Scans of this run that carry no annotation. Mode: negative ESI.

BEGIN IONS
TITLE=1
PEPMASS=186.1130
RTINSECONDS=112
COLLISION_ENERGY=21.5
71.0393 15
71.0435 8
71.0467 6
125.0959 69
139.8883 5
142.0940 4
158.8923 11
180.8350 4
186.1127 100
END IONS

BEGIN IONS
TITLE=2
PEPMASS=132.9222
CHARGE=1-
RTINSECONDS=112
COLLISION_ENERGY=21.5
100.9322 11
115.9194 100
116.9196 5
132.9222 21
END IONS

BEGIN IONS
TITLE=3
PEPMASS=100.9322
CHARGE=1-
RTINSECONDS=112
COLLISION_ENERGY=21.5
68.8806 4
100.9322 100
END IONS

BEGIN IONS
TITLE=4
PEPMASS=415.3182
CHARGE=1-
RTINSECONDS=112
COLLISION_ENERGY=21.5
75.0072 11
102.0546 100
103.0025 5
154.9354 5
155.9892 4
163.8864 13
179.8820 16
185.2074 4
196.0109 14
311.3056 5
321.1036 6
345.9216 6
END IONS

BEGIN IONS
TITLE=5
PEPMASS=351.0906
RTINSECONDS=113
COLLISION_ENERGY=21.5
96.9587 26
99.9244 37
131.9144 100
351.0900 5
END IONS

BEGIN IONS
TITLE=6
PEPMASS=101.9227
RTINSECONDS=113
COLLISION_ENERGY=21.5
70.8984 4
99.9244 100
101.9227 40
END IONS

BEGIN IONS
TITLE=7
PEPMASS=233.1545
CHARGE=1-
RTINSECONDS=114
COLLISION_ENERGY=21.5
188.9416 1
233.1544 100
END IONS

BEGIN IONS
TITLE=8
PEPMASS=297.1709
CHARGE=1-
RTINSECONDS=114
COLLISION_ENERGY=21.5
297.0489 17
297.0790 24
297.1499 28
297.1786 28
297.2067 39
297.2426 100
END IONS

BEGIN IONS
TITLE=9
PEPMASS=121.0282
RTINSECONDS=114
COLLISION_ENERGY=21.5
68.8883 1
94.0283 3
121.0282 100
END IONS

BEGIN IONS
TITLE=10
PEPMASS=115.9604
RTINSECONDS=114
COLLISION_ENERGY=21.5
99.9244 100
115.9566 5
END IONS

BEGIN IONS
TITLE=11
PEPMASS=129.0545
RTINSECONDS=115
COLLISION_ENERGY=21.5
73.0345 11
84.9373 15
84.9837 23
85.0281 37
99.9244 100
101.0235 22
109.8557 13
129.0546 48
END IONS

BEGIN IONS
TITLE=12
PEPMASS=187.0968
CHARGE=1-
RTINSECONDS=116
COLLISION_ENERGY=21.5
59.0122 2
99.9245 4
113.9248 5
115.9193 3
125.0959 49
133.9049 2
136.0574 2
141.1273 3
142.8970 6
143.0703 2
143.8979 5
158.8923 5
159.8930 6
169.0860 3
187.0969 100
END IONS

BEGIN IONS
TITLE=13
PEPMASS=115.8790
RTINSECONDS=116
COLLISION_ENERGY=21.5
69.9940 18
99.9244 100
115.8778 6
END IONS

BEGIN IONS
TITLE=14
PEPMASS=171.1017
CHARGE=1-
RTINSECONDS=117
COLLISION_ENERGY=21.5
99.0795 2
109.0647 3
115.9193 3
127.0753 21
153.0905 3
171.1017 100
END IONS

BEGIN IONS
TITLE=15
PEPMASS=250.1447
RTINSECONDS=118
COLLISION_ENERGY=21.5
103.9186 5
129.0178 2
160.9898 1
204.9786 2
250.1447 100
END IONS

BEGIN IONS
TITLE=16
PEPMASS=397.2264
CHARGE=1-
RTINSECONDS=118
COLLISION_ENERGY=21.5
50.0337 2
116.9198 2
149.8936 2
163.0322 2
177.8801 3
318.3897 2
397.2269 100
END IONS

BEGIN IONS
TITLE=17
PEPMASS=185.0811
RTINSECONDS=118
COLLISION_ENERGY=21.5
99.0799 7
99.9242 12
123.0805 11
125.0958 17
128.0199 7
138.8888 15
139.8883 10
140.8667 10
140.8986 22
141.0909 100
142.0944 10
156.8940 45
185.0812 89
END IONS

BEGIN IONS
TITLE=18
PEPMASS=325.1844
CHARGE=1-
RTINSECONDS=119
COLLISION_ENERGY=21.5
183.0141 1
325.1845 100
END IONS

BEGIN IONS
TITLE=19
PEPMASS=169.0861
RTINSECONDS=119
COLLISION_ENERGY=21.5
71.0235 11
71.0484 2
97.0644 3
105.1203 2
125.0599 3
125.0959 100
169.0860 38
END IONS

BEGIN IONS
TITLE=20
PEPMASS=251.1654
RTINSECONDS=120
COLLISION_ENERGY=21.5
71.0367 2
71.0412 9
71.0451 4
85.0278 3
99.0073 6
111.0075 3
112.9842 3
129.0180 21
173.0085 3
251.1668 100
END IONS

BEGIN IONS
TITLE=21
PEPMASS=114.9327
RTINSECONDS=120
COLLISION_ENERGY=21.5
68.9943 6
97.9300 10
99.9244 91
114.9328 100
END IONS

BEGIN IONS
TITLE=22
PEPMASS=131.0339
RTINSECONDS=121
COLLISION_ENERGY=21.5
59.0120 2
69.0329 2
85.0644 5
87.0436 13
98.9377 5
99.9244 38
113.9249 100
131.0338 5
END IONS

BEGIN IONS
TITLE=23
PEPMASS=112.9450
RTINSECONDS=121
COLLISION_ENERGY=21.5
68.9942 100
END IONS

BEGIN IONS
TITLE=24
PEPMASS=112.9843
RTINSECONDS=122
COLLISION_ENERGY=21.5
68.9942 100
112.9842 10
END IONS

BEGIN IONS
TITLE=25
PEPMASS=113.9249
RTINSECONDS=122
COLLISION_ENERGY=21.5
68.9942 13
69.9976 12
70.9298 1
70.9338 1
97.9298 12
113.9249 100
END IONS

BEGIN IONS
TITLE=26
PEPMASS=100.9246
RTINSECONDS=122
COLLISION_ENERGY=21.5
99.9244 27
100.8984 1
100.9246 26
100.9322 100
100.9629 1
END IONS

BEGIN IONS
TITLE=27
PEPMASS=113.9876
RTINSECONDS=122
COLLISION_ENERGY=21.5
68.9943 100
69.9976 88
97.9299 77
113.9880 18
END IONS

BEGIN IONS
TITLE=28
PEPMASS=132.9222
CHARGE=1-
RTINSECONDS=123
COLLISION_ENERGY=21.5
100.9322 10
115.9194 100
116.9194 4
132.9222 20
END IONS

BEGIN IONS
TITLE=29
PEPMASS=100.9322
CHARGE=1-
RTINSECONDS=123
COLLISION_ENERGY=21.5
68.8801 7
100.9322 100
END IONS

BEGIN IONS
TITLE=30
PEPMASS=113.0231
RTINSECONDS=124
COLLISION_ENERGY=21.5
68.9942 100
END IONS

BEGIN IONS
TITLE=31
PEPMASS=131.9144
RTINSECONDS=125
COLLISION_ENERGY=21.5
99.9244 9
100.9322 6
115.9194 100
END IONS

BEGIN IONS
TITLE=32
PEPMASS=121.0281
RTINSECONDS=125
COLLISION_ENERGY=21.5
55.9572 1
71.0112 6
83.0121 1
111.8768 2
121.0282 100
END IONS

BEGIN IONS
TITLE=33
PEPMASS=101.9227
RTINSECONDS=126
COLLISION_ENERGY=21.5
99.9244 100
101.9227 38
END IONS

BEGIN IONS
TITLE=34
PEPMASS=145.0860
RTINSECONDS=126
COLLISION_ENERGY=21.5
99.9243 8
100.9322 87
101.9323 9
115.9194 100
116.9195 12
116.9272 5
END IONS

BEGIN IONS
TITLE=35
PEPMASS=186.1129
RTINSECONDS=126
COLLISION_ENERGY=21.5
57.9074 4
71.0414 17
71.0452 9
99.9245 7
107.9236 4
114.8882 5
125.0958 75
139.8879 7
142.0943 5
142.8975 6
158.8920 11
186.1127 100
END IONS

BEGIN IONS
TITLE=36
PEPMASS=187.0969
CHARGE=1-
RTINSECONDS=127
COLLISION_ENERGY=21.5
65.0181 2
98.9376 3
99.9244 5
113.9249 6
115.9196 3
116.9272 4
125.0959 51
142.8974 4
142.9276 2
143.8976 4
158.8923 6
159.8930 8
187.0969 100
END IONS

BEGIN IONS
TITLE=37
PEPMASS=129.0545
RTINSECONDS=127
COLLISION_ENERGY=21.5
68.9524 15
84.9371 17
84.9836 52
85.0281 47
99.9244 100
101.0230 18
115.9193 18
129.0542 67
END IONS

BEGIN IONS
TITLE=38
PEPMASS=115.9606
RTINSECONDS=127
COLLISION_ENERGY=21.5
70.3724 12
99.9244 100
115.9582 8
END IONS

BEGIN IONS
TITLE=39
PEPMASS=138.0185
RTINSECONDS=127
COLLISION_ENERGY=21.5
53.0065 4
99.9244 6
108.0201 9
138.0185 100
END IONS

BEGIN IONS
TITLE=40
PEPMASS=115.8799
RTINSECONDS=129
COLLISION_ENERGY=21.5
69.8029 15
99.9244 100
115.8790 7
END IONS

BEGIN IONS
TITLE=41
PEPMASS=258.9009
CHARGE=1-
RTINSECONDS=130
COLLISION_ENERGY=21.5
99.9242 4
200.8583 100
END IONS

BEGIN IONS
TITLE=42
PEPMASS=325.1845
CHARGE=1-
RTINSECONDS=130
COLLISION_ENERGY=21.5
70.1594 2
325.1844 100
END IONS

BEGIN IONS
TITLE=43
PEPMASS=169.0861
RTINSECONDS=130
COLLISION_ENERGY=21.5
92.0546 3
97.0643 5
109.1269 3
115.9139 3
125.0597 4
125.0959 100
126.0985 4
169.0863 35
END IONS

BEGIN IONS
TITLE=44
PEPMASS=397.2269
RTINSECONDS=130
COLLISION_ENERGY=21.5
69.9515 15
89.0799 1
94.8730 1
165.0580 1
169.1923 1
268.2329 2
355.9870 1
375.8671 1
397.2265 100
END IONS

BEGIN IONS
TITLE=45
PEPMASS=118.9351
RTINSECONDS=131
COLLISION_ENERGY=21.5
99.9244 61
100.9246 100
101.9226 42
END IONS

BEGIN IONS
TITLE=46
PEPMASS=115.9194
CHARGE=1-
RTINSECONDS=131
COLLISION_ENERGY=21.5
99.9244 12
115.9194 100
END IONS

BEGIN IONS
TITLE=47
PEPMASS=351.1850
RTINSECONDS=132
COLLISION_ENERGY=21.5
69.9053 17
69.9096 14
77.9182 3
96.9587 51
204.0623 3
268.9482 3
351.1847 100
END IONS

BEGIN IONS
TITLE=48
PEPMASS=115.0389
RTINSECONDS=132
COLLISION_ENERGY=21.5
68.9942 6
97.9300 8
99.9244 100
END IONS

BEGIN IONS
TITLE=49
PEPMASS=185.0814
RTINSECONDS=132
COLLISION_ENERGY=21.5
71.0364 14
71.0417 35
71.0452 23
71.0484 11
86.9025 10
99.9244 25
117.9276 10
123.0802 15
125.0962 15
140.8987 33
141.0912 99
156.8937 55
185.0812 100
END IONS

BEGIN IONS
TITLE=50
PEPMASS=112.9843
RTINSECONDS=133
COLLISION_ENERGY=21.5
68.9943 100
112.9843 10
END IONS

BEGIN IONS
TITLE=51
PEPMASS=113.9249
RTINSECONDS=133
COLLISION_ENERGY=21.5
68.9942 13
69.9976 12
71.0379 2
97.9298 11
113.9249 100
END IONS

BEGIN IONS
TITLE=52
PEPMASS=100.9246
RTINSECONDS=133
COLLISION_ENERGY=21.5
70.9332 2
100.9246 100
END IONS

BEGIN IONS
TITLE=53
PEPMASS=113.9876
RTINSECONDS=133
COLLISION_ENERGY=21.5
68.9943 93
69.9976 100
97.9299 91
113.9876 18
END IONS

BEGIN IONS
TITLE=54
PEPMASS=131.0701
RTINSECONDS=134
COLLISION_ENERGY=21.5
55.9647 2
60.0444 3
60.9522 2
85.0644 6
87.0437 20
98.9377 7
99.9244 43
113.9249 100
131.0701 15
END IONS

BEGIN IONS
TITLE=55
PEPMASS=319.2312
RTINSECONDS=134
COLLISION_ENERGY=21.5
71.0367 2
71.0416 4
71.0451 2
275.7878 1
319.2312 100
END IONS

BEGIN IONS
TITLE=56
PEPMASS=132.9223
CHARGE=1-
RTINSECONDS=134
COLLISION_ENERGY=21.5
100.9322 11
115.9194 100
116.9195 4
132.9223 20
END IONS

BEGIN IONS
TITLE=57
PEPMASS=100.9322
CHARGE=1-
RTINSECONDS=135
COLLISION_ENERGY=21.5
68.8795 8
83.9294 1
100.9322 100
END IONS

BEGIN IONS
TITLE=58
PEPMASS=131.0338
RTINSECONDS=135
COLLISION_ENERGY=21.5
59.0124 5
69.0331 3
85.0644 7
87.0437 17
98.9378 4
99.9245 41
113.9250 100
131.0338 5
END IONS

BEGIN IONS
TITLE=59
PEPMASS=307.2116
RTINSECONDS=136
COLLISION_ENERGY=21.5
71.0397 9
71.0439 5
99.9241 3
103.8669 3
113.8563 2
115.9194 5
158.9740 5
219.9818 2
307.2140 100
END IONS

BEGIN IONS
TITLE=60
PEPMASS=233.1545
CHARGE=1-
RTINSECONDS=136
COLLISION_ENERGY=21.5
188.9415 1
233.1545 100
END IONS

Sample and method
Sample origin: Solanum lycopersicum
Mass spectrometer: Thermo Q Exactive Plus Orbitrap
Treatment: control (no waterlogging)
Strain: Moneymaker
Material: roots
Extract: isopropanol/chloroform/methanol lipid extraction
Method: C30 reversed phase, negative mode
Sample: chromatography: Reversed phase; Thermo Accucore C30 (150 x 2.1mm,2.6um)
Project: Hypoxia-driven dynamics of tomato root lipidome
